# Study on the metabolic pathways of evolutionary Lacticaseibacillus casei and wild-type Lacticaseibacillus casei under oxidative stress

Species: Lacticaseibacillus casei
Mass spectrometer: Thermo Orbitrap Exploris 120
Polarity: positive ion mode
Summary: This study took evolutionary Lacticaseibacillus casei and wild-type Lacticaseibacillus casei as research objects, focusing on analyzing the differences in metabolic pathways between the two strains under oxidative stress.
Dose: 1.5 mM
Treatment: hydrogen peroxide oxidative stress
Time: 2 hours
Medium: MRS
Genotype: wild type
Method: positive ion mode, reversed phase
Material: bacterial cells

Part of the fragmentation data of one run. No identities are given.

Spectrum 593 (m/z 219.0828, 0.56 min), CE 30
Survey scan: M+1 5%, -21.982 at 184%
#MZ | rel. int.
62.9818 | 80
84.0808 | 21
86.9929 | 52
159.0504 | 496
177.0609 | 315
202.0560 | 46
219.0826 | 1000

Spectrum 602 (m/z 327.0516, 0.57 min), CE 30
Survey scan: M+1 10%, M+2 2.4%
#MZ | rel. int.
122.9245 | 87
191.0766 | 1000

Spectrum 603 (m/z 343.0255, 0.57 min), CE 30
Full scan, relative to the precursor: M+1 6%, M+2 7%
#MZ | rel. int.
122.9245 | 86
191.0766 | 136
207.0505 | 1000

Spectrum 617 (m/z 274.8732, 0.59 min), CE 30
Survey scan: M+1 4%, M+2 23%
#MZ | rel. int.
122.9245 | 1000
129.1023 | 23
191.0765 | 32
207.0506 | 226

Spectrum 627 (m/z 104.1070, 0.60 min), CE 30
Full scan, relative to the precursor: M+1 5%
#MZ | rel. int.
60.0808 | 21
104.1068 | 1000

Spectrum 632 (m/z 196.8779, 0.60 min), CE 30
#MZ | rel. int.
82.0375 | 52
137.0685 | 427
138.0526 | 562
162.0637 | 175
163.0474 | 23
179.0904 | 1000
180.0744 | 370
196.8779 | 739

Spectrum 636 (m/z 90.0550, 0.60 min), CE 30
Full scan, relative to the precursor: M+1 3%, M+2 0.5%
#MZ | rel. int.
44.0495 | 1000
90.0549 | 431

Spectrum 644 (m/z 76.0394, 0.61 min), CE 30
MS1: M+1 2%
#MZ | rel. int.
58.0651 | 8
76.0393 | 1000

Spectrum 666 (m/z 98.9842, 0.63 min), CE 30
#MZ | rel. int.
80.9736 | 11
98.9841 | 1000

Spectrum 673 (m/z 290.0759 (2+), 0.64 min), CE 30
#MZ | rel. int.
73.0285 | 135
85.0284 | 86
146.0231 | 93
152.0229 | 181
155.0283 | 167
158.9964 | 118
161.0283 | 211
170.0336 | 206
182.0334 | 304
191.0388 | 1000
191.5405 | 116
200.0441 | 714
200.5456 | 96
219.0176 | 134

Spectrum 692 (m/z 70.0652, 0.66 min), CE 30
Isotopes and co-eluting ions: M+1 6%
#MZ | rel. int.
70.0651 | 1000

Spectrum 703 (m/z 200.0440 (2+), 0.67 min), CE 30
#MZ | rel. int.
73.0284 | 268
84.0807 | 126
85.0284 | 218
140.0230 | 152
146.0231 | 143
152.0229 | 216
155.0284 | 158
158.9965 | 472
161.0282 | 234
170.0336 | 222
183.1127 | 1000
191.0387 | 196
200.0433 | 145
219.0175 | 163

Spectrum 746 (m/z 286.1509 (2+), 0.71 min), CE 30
#MZ | rel. int.
70.0652 | 319
112.0868 | 55
116.0706 | 82
127.0866 | 168
154.0611 | 53
155.0817 | 46
175.1186 | 45
209.0917 | 40
227.1026 | 135
252.0978 | 46
268.1401 | 43
269.1240 | 109
286.1510 | 1000
416.2252 | 143

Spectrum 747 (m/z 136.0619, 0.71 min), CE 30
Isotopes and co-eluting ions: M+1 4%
#MZ | rel. int.
72.0444 | 23
136.0617 | 1000

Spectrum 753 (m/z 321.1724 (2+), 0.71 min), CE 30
#MZ | rel. int.
70.0652 | 1000
72.0808 | 182
117.0658 | 158
127.0866 | 162
141.1021 | 141
145.0607 | 134
155.0813 | 104
175.1191 | 73
249.1450 | 410
249.6465 | 106
329.1934 | 331
400.2303 | 748
401.2329 | 113
497.2838 | 191

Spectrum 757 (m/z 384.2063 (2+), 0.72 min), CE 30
#MZ | rel. int.
86.0601 | 1000
101.0710 | 741
110.0713 | 212
129.0659 | 332
143.0816 | 283
171.0765 | 342
301.1880 | 260
320.1768 | 991
320.6781 | 303
396.1873 | 290
469.2776 | 529
481.2516 | 333
526.2992 | 697
639.3471 | 478

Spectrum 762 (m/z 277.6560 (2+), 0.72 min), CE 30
#MZ | rel. int.
70.0651 | 1000
127.0866 | 448
130.0499 | 64
148.0604 | 76
155.0813 | 157
175.1192 | 86
213.0876 | 61
249.1451 | 91
255.1442 | 114
312.1658 | 65
329.1933 | 200
400.2303 | 481
401.2320 | 78
457.2517 | 81

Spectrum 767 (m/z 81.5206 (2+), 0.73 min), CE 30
#MZ | rel. int.
40.4940 | 47
42.0338 | 153
49.4993 | 312
56.9648 | 394
58.5046 | 497
61.0073 | 356
65.5123 | 27
67.5099 | 262
70.0126 | 1000
70.5147 | 40
79.0179 | 702
81.5205 | 56
88.0232 | 69
90.5258 | 28

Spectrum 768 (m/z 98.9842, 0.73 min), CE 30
#MZ | rel. int.
80.9737 | 9
98.9841 | 1000

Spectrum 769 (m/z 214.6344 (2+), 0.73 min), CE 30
#MZ | rel. int.
55.0542 | 60
70.0652 | 193
72.0808 | 1000
84.0808 | 65
116.0707 | 50
127.0865 | 77
129.1023 | 61
155.0815 | 259
175.1190 | 196
197.1033 | 81
272.1718 | 79
312.1667 | 51
329.1934 | 336
330.1954 | 44

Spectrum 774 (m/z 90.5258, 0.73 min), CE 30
#MZ | rel. int.
44.0495 | 1000
45.0528 | 20
70.0127 | 32

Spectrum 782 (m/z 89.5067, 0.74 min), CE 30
#MZ | rel. int.
42.0338 | 24
44.0495 | 1000
77.9987 | 122
82.9967 | 22
87.0039 | 83

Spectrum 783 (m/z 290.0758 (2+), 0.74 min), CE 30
#MZ | rel. int.
73.0284 | 120
85.0285 | 75
146.0231 | 101
152.0231 | 166
155.0283 | 174
158.9964 | 115
161.0282 | 202
170.0336 | 264
182.0336 | 230
191.0388 | 1000
191.5405 | 119
200.0441 | 847
200.5456 | 95
219.0174 | 134

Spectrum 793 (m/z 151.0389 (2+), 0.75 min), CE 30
#MZ | rel. int.
56.9648 | 72
73.0284 | 206
85.0284 | 78
92.0018 | 79
98.9753 | 164
101.0071 | 256
110.0125 | 498
119.0176 | 1000
119.5194 | 65
121.5203 | 81
128.0229 | 903
130.5257 | 257
139.5309 | 159
140.0018 | 145

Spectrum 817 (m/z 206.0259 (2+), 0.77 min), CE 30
#MZ | rel. int.
59.0492 | 120
73.0285 | 110
110.0123 | 230
119.0177 | 724
128.0230 | 637
131.0176 | 111
144.0074 | 164
153.0125 | 210
158.9965 | 203
161.0280 | 160
165.0125 | 260
174.0178 | 1000
174.5195 | 133
183.0232 | 146

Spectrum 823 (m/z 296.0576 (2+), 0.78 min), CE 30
#MZ | rel. int.
85.0284 | 323
119.0176 | 146
128.0230 | 129
153.0125 | 149
158.9967 | 111
161.0279 | 327
165.0125 | 185
174.0179 | 1000
174.5197 | 131
176.0153 | 384
183.0230 | 503
197.0207 | 235
206.0259 | 556
291.0024 | 337

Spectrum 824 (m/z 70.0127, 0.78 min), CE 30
#MZ | rel. int.
42.0339 | 313
56.9648 | 686
58.5046 | 1000
67.5098 | 636
70.0126 | 711

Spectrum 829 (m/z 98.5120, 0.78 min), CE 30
#MZ | rel. int.
56.9648 | 1000
80.9736 | 359

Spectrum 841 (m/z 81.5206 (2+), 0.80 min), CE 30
#MZ | rel. int.
40.4941 | 63
42.0338 | 182
49.4993 | 312
56.9648 | 443
58.5046 | 295
61.0073 | 480
61.5090 | 21
67.5099 | 131
70.0126 | 1000
70.5144 | 30
79.0179 | 565
81.5205 | 43
88.0231 | 37
90.5259 | 23

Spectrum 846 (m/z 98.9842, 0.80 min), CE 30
#MZ | rel. int.
80.9736 | 10
98.9841 | 1000

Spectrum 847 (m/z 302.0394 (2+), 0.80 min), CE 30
#MZ | rel. int.
70.0652 | 397
85.0284 | 352
127.0866 | 395
144.0073 | 252
153.0126 | 267
155.0815 | 319
167.0107 | 226
174.0178 | 488
176.0153 | 435
179.9996 | 1000
183.0225 | 199
189.0050 | 583
206.0261 | 222
212.0079 | 261

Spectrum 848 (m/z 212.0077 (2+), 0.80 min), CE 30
#MZ | rel. int.
124.9998 | 365
134.0046 | 532
135.0020 | 326
144.0073 | 474
147.9916 | 434
149.9891 | 153
156.9969 | 1000
158.9950 | 340
166.0022 | 170
167.9996 | 152
170.9950 | 137
179.9997 | 695
189.0049 | 216
248.9921 | 178

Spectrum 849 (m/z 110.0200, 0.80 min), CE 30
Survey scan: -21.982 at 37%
#MZ | rel. int.
42.0338 | 126
68.9934 | 48
77.9987 | 1000
78.9989 | 23
82.9965 | 34
87.0040 | 965
88.0042 | 78
90.0081 | 22
96.0093 | 25

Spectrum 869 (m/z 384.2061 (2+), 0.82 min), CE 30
#MZ | rel. int.
86.0600 | 848
101.0709 | 711
129.0656 | 252
143.0818 | 262
171.0766 | 286
235.1424 | 166
301.1866 | 198
320.1769 | 1000
320.6789 | 296
396.1866 | 262
469.2755 | 472
481.2502 | 293
526.2981 | 520
639.3473 | 363

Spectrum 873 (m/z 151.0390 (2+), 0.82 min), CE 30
#MZ | rel. int.
73.0284 | 219
85.0284 | 80
92.0019 | 78
98.9753 | 189
101.0071 | 302
110.0125 | 560
119.0177 | 1000
119.5193 | 85
121.5204 | 81
128.0229 | 933
130.5257 | 272
137.0282 | 80
139.5310 | 173
140.0019 | 153

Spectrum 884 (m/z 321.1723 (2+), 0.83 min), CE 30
#MZ | rel. int.
70.0651 | 1000
72.0807 | 200
86.0599 | 93
117.0657 | 186
127.0864 | 161
141.1021 | 146
145.0603 | 125
155.0815 | 127
249.1451 | 410
249.6458 | 75
329.1929 | 344
400.2303 | 751
401.2334 | 108
497.2826 | 200

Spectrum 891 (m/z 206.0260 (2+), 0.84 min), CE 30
#MZ | rel. int.
59.0491 | 121
73.0285 | 109
110.0123 | 208
119.0177 | 686
128.0229 | 570
131.0176 | 110
144.0074 | 136
153.0126 | 147
158.9966 | 170
161.0280 | 139
165.0125 | 259
174.0178 | 1000
174.5195 | 113
183.0232 | 137

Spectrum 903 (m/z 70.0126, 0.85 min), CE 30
#MZ | rel. int.
42.0338 | 324
49.4994 | 280
56.9648 | 577
58.5046 | 1000
67.5098 | 591
70.0127 | 450

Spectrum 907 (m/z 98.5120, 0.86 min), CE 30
#MZ | rel. int.
56.9648 | 1000
77.9987 | 134
80.9735 | 269

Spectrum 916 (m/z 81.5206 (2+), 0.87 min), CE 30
#MZ | rel. int.
40.4940 | 61
42.0338 | 170
49.4993 | 317
56.9648 | 386
58.5046 | 315
61.0073 | 450
67.5099 | 136
70.0126 | 1000
70.5146 | 46
79.0179 | 551
81.5206 | 40
88.0231 | 63

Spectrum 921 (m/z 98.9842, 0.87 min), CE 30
#MZ | rel. int.
80.9735 | 10
88.0041 | 7
98.9841 | 1000

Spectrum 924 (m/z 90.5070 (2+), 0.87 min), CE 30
#MZ | rel. int.
42.0338 | 36
44.0495 | 1000
45.0528 | 29
49.4994 | 26
56.9648 | 27
58.5047 | 35
61.0073 | 110
70.0126 | 198
78.5003 | 39
78.9990 | 63
79.0178 | 113
87.5056 | 46
88.0040 | 89
113.9636 | 29

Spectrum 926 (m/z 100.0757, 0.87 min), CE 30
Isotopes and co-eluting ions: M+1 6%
#MZ | rel. int.
100.0395 | 13
100.0756 | 1000

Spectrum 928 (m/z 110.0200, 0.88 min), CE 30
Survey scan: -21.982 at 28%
#MZ | rel. int.
42.0338 | 119
68.9934 | 51
77.9987 | 945
78.9988 | 33
82.9965 | 23
87.0040 | 1000
88.0042 | 88
96.0092 | 22

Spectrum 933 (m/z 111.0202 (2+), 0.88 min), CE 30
#MZ | rel. int.
77.9988 | 121
78.5003 | 129
78.9989 | 344
87.0040 | 119
87.5054 | 127
88.0042 | 1000
89.0018 | 89
90.0083 | 66
90.5069 | 320
97.0095 | 122
99.5122 | 568
115.9640 | 125
133.9745 | 122
138.9800 | 79

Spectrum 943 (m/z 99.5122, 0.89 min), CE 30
#MZ | rel. int.
71.0490 | 441
72.0444 | 597
78.9990 | 559
80.9735 | 1000
88.0043 | 979

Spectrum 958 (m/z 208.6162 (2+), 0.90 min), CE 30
#MZ | rel. int.
60.0444 | 1000
70.0652 | 222
84.0808 | 119
100.0389 | 63
117.0657 | 350
125.0711 | 78
127.0869 | 78
136.5896 | 196
144.0655 | 92
145.0608 | 158
175.1189 | 450
255.1444 | 71
272.1717 | 318
329.1925 | 278

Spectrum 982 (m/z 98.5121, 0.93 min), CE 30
#MZ | rel. int.
56.9649 | 664
69.0336 | 380
71.0491 | 755
77.9988 | 899
80.9735 | 549
87.0041 | 1000

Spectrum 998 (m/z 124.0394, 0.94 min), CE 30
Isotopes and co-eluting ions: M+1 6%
#MZ | rel. int.
80.0495 | 6
124.0393 | 1000

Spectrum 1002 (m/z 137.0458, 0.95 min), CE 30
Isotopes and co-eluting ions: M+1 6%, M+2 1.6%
#MZ | rel. int.
137.0179 | 6
137.0457 | 1000
137.0676 | 8
137.0734 | 7
137.1061 | 7

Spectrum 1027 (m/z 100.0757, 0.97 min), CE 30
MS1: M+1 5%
#MZ | rel. int.
100.0396 | 11
100.0757 | 1000

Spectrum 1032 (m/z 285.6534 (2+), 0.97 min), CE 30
#MZ | rel. int.
70.0652 | 1000
116.0704 | 46
127.0865 | 525
130.0495 | 82
155.0817 | 155
175.1193 | 63
255.1461 | 101
257.1443 | 71
272.1723 | 65
329.1924 | 115
399.2007 | 43
416.2252 | 593
417.2274 | 99
426.2082 | 52

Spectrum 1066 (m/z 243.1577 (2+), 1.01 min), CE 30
#MZ | rel. int.
70.0651 | 184
84.0444 | 74
84.0807 | 111
86.0964 | 1000
129.1022 | 94
130.0863 | 68
131.1178 | 111
132.0655 | 190
147.1127 | 128
201.9561 | 64
208.1095 | 72
219.9665 | 65
354.2137 | 110
355.1968 | 165

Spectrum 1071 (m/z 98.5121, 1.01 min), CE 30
#MZ | rel. int.
43.0179 | 379
56.9649 | 548
69.0336 | 335
70.0651 | 309
71.0492 | 658
77.9988 | 959
80.9739 | 256
87.0042 | 1000

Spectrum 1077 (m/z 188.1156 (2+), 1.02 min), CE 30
#MZ | rel. int.
69.0699 | 267
70.0652 | 325
71.0684 | 215
72.0808 | 347
84.0808 | 809
86.0964 | 670
88.0393 | 424
129.1023 | 500
130.0862 | 1000
141.1022 | 435
142.1223 | 202
147.1128 | 882
166.0863 | 277
201.1231 | 188

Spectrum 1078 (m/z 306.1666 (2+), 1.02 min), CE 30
#MZ | rel. int.
70.0652 | 1000
72.0807 | 105
84.0445 | 121
101.0709 | 210
127.0866 | 749
136.0756 | 121
155.0814 | 291
159.1127 | 133
175.1190 | 153
255.1452 | 109
277.6558 | 151
329.1933 | 484
440.2252 | 305
457.2519 | 476

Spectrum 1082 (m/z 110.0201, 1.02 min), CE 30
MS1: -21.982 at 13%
#MZ | rel. int.
42.0338 | 115
68.9934 | 50
77.9988 | 967
78.9989 | 30
82.9966 | 27
87.0040 | 1000
88.0042 | 75
90.0080 | 22
96.0093 | 23
110.0200 | 22

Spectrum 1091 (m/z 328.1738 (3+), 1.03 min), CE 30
#MZ | rel. int.
115.0866 | 213
127.0865 | 348
129.1024 | 329
136.0757 | 305
175.1187 | 450
255.1443 | 271
272.1715 | 197
310.1159 | 213
411.1982 | 199
429.2094 | 1000
440.2251 | 915
441.2272 | 210
457.2512 | 392
543.2893 | 282

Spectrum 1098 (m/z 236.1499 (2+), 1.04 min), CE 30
#MZ | rel. int.
70.0652 | 888
72.0808 | 208
84.0444 | 358
84.0808 | 338
86.0964 | 122
101.1072 | 99
115.0866 | 111
129.1022 | 1000
130.0498 | 371
181.1335 | 88
210.1601 | 85
218.1388 | 110
227.1030 | 171
228.1709 | 136

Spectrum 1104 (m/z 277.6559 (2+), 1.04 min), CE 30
#MZ | rel. int.
70.0652 | 1000
127.0866 | 663
141.1021 | 54
155.0815 | 250
175.1189 | 105
249.1451 | 104
249.6466 | 32
255.1452 | 146
272.1715 | 45
312.1665 | 69
329.1934 | 219
383.2034 | 72
400.2304 | 693
401.2328 | 118
